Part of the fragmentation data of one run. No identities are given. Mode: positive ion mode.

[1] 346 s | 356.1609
strong (>30%): 147.031 156.036 196.116 275.121 293.051
medium (5-30%): 125.039 131.001 146.026 182.034 200.047 228.075 277.137 294.057 321.045

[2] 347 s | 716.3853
strong (>30%): 135.116 173.030 221.231 261.032 276.268 277.265 294.277 326.129 439.107 489.537 644.309
medium (5-30%): 111.113 222.123 628.668

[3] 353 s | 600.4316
strong (>30%): 104.109 301.195 582.399 583.400
medium (5-30%): 177.833 185.020 186.042 234.043 271.129 289.156 407.061 491.013 504.261 581.168

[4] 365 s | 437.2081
strong (>30%): 95.081 97.032 111.092 119.086 123.040 217.147 246.050 268.122 303.115 304.117 317.840 350.872 367.197 384.915

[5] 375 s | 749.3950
strong (>30%): 119.085 288.932 291.196 307.109 321.048 332.039 420.269 451.182 463.252 503.787 525.299 537.304 544.354 589.102

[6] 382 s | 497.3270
strong (>30%): 93.077 97.032 109.031 109.106 121.098 131.082 156.026 169.105 184.070 217.188 219.031 306.123 335.086 437.179

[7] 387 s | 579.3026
strong (>30%): 59.082 131.030 231.024 277.216 293.835 313.276 341.054 353.263 359.175 371.259 402.062 525.278 562.378 577.389

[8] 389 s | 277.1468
strong (>30%): 131.000 147.027 149.017 156.035 158.994 191.020 203.025
medium (5-30%): 97.028 107.086 118.029 128.019 170.035 173.012 224.130

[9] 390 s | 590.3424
strong (>30%): 104.108 531.250 588.325
medium (5-30%): 133.086 178.019 289.149 299.002 307.044 382.864 419.258 486.679 532.247 533.263 587.320

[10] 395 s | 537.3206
strong (>30%): 104.107 132.100 172.069 241.041 331.192 357.860 367.221 415.210
medium (5-30%): 131.087 178.168 242.285 296.194 397.152 511.129

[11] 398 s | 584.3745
strong (>30%): 117.112 131.979 133.099 186.997 221.113 319.222 357.988 388.277 400.347 449.140 459.256 480.254 525.278 578.188

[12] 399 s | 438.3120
strong (>30%): 266.282
medium (5-30%): 155.008 267.288 268.290 284.294
weak (<5%): 98.983 142.027 173.083 182.060 227.107 254.256 338.098 364.262 393.866

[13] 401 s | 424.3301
strong (>30%): 126.033 161.131 164.046 182.055 388.285 404.293 406.302
medium (5-30%): 135.105 138.028 144.068 147.120 165.030 208.103 424.327

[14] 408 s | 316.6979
strong (>30%): 104.110 115.054 154.949 162.944 167.039 184.070 192.958 210.965 237.997 258.047 260.936 262.161 270.153 283.190

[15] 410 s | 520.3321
strong (>30%): 91.982 104.106 125.115 142.119 184.073 355.188 401.246 417.797 459.290 460.282 511.848 518.364
medium (5-30%): 119.126 353.143

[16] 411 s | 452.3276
strong (>30%): 280.298 298.312 449.285
medium (5-30%): 80.948 126.134 133.064 140.070 156.173 173.018 250.094 261.107 281.308 329.271 371.152

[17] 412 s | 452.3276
strong (>30%): 155.011 280.299 281.301 298.303
medium (5-30%): 110.071 181.081 195.796 220.935 231.120 323.031 337.082 367.232 378.283 417.252

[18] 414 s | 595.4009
strong (>30%): 285.146 317.149 414.160 491.246 492.254 509.257 535.278
medium (5-30%): 104.103 118.125 131.086 140.141 347.236 365.144 380.229

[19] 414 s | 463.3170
strong (>30%): 127.035 135.084 165.092 203.113 248.084 258.954 292.300 310.314 341.905 358.889 368.809 391.209 403.268 461.287

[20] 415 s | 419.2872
strong (>30%): 104.107 121.101 141.057 167.069 171.066 220.096 255.061 281.094 283.264 294.009 334.271 340.141 417.268 417.297

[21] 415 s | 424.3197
strong (>30%): 105.067 156.066 208.090 360.291 376.284 388.282 389.277
medium (5-30%): 154.078 183.090 193.085 217.197 311.163 390.316 419.206

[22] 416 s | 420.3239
strong (>30%): 95.089 104.119 137.132 180.956 222.115 285.100 293.138 301.207 333.163 336.186 371.237 378.261 389.273 418.804

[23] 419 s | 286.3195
strong (>30%): 55.904 99.040 104.106 107.862 118.920 121.021 124.998 162.948 184.074 185.912 193.968 197.102 224.052 284.332

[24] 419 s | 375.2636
strong (>30%): 122.067 131.086 136.936 148.077 157.094 203.110 249.097 262.262 263.127 264.129 264.167 278.922 360.340 375.261

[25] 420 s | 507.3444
strong (>30%): 104.109 116.105 116.128 159.129 184.074 293.180 371.105 419.279 438.848 445.267 498.233 504.348 504.379 505.337

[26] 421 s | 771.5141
strong (>30%): 125.050 135.058 265.171 305.163 359.216 373.225 377.223 417.122 419.171 433.287 474.310 614.817 624.000 688.797

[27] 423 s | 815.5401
strong (>30%): 150.131 213.066 222.096 250.176 374.375 400.247 459.256 490.237 494.362 516.333 518.371 520.298 598.458 658.680

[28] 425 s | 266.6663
strong (>30%): 98.985 124.999 134.941 135.114 135.920 153.020 162.944 184.070 192.969 194.137 211.941 222.132 240.034 257.022

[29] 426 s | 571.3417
strong (>30%): 291.229 293.173 301.142
medium (5-30%): 148.174 184.087 248.200 270.311 272.130 344.231 459.274 460.302 469.335 473.379 489.278

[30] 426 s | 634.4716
strong (>30%): 131.071 133.085 177.109 266.161 267.156 270.312 273.224 281.177 287.311 291.232 335.261 345.206 490.026 573.470

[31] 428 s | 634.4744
strong (>30%): 133.082 149.098 177.107 191.113 209.116 251.124 270.314 293.170 298.180 327.183 363.207 457.253 526.280 632.450

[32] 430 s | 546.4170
strong (>30%): 165.092 177.118 207.996 247.209 251.141 291.230 293.165 335.265 341.307 419.255 461.264 485.282 487.275 488.281

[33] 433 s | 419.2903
strong (>30%): 123.042 134.103 151.975 164.969 168.960 171.066 226.092 272.876 291.163 293.135 333.169 372.226
medium (5-30%): 120.954 339.091

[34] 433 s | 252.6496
strong (>30%): 118.920 136.930 172.950 175.108 179.043 187.100 194.973 196.092 198.968
medium (5-30%): 95.089 124.082 141.076 192.961 247.085

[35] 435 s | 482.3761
strong (>30%): 104.106 184.068
medium (5-30%): 47.945 127.073 205.112 295.321 349.279 352.993 379.139 383.995 449.241 461.223 477.219 479.248

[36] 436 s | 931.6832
strong (>30%): 466.329 467.334
medium (5-30%): 142.020 155.008 313.331 330.305 423.303 448.342 464.205 468.344 469.334 510.328 597.287 755.531

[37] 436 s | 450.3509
strong (>30%): 126.032 376.297 432.325 433.329
medium (5-30%): 97.108 109.008 123.041 135.019 137.092 147.020 182.058 239.831 335.156 359.247

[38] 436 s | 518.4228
strong (>30%): 104.105 132.100 486.811
medium (5-30%): 161.104 242.300 261.152 290.200 311.043 336.235 340.203 382.168 455.350 459.112 515.322

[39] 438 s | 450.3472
strong (>30%): 109.009 109.100 111.057 174.990 323.161 332.191 347.196 350.880 376.301 397.176 415.282 432.325 447.289 447.305

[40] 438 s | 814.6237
strong (>30%): 349.273 488.315
medium (5-30%): 198.045 204.039 348.918 350.276 445.276 447.287 461.251 466.332 467.332 477.255 728.297 811.361

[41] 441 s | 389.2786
strong (>30%): 110.069 121.100 122.104 144.886 148.126 149.022 162.095 176.108 237.089 242.015 276.116 287.905 311.096 387.215

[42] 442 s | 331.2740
strong (>30%): 94.073 104.107 105.070 111.078 117.068 127.073 133.102 155.085 162.940 184.068 187.114 200.924 208.010 226.014

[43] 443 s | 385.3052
strong (>30%): 93.081 99.058 149.126 155.160 162.948 166.126 167.855 170.025 199.032 275.215 291.089 303.026 303.161 377.239

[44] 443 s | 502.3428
strong (>30%): 120.965 176.991 441.275 459.284 460.287
medium (5-30%): 121.059 140.143 251.892 264.181 284.169 371.252 379.315 380.221 445.279

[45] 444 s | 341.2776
strong (>30%): 104.105 105.070 115.098 133.088 148.933 169.128 175.092 180.958 184.068 192.966 206.949 231.093 254.101 255.111

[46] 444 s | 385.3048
strong (>30%): 109.102 129.093 139.999 145.965 149.089 153.939 162.095 180.960 181.054 187.032 203.962 216.092 275.096 327.043

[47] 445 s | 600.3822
strong (>30%): 104.105 473.301 532.373
medium (5-30%): 111.006 223.133 245.018 253.039 433.411 451.252 474.302 496.767 513.216 533.373 534.377

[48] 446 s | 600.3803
strong (>30%): 104.106 473.299 532.371
medium (5-30%): 101.881 105.114 106.112 124.999 131.084 209.148 301.195 451.252 474.301 533.381 598.411

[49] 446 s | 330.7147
strong (>30%): 104.112 143.073 158.034 162.946 184.066 210.965 221.074 245.141 275.176 284.178 289.992 292.680 309.343 329.190

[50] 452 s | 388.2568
strong (>30%): 122.117 139.165 145.068 149.026 150.094 169.102 181.979 182.079 232.017 238.065 248.071 262.183 305.069 337.916

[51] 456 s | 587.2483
strong (>30%): 216.051 275.116 277.173 317.113 347.168 367.195 392.879 454.495 469.675 476.254 512.210 529.111 543.232 585.413

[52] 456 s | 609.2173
strong (>30%): 104.110 171.117 189.139 315.216 334.248 402.871 412.092 457.836 463.278 533.161 544.367 549.175 551.174 567.193

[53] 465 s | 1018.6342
strong (>30%): 388.243 389.249
medium (5-30%): 326.155 326.211 384.253 385.195 391.249 392.314 393.239 393.308 566.756 596.703 653.309 655.361

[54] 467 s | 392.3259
strong (>30%): 262.178 263.180
medium (5-30%): 133.102 142.075 149.024 156.089 259.082 303.182 316.197 323.208 331.153 332.204 335.190 357.232

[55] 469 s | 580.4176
strong (>30%): 174.111
medium (5-30%): 64.918 149.023 156.097 175.116 217.086 271.316 305.157 331.210 351.234 410.998 417.756 577.333 577.878

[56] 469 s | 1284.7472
strong (>30%): 653.346 654.344
medium (5-30%): 323.841 573.398 615.345 637.346 653.461 654.450 655.095 655.347
weak (<5%): 377.154 403.280 631.376 656.355

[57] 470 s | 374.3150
strong (>30%): 109.098 126.021 152.079 161.104 179.179 189.038 189.126 197.138 203.141 231.078 239.061 287.061 305.070 322.238

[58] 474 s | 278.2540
strong (>30%): 92.058 141.075 149.023 155.005 157.109 166.066 167.084 194.920 210.061 215.061 218.116
medium (5-30%): 128.059 129.069 158.103

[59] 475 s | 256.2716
strong (>30%): 95.084 100.071 102.092 111.077 126.050 130.121 139.010 165.061 172.110 178.924 195.106 215.096
medium (5-30%): 92.057 125.017

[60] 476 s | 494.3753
strong (>30%): 155.019 167.068 253.087 296.266 303.268 309.700 322.343 329.066 340.351 343.193 344.197 377.188 394.882 492.413

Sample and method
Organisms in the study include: Acropora, Porites
Acquired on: maXis
Sample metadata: method: maXis qTOF positive mode; setting: Vostok island; transect sample: B; material: coral or algae tissue disc; extract: 70% methanol
Data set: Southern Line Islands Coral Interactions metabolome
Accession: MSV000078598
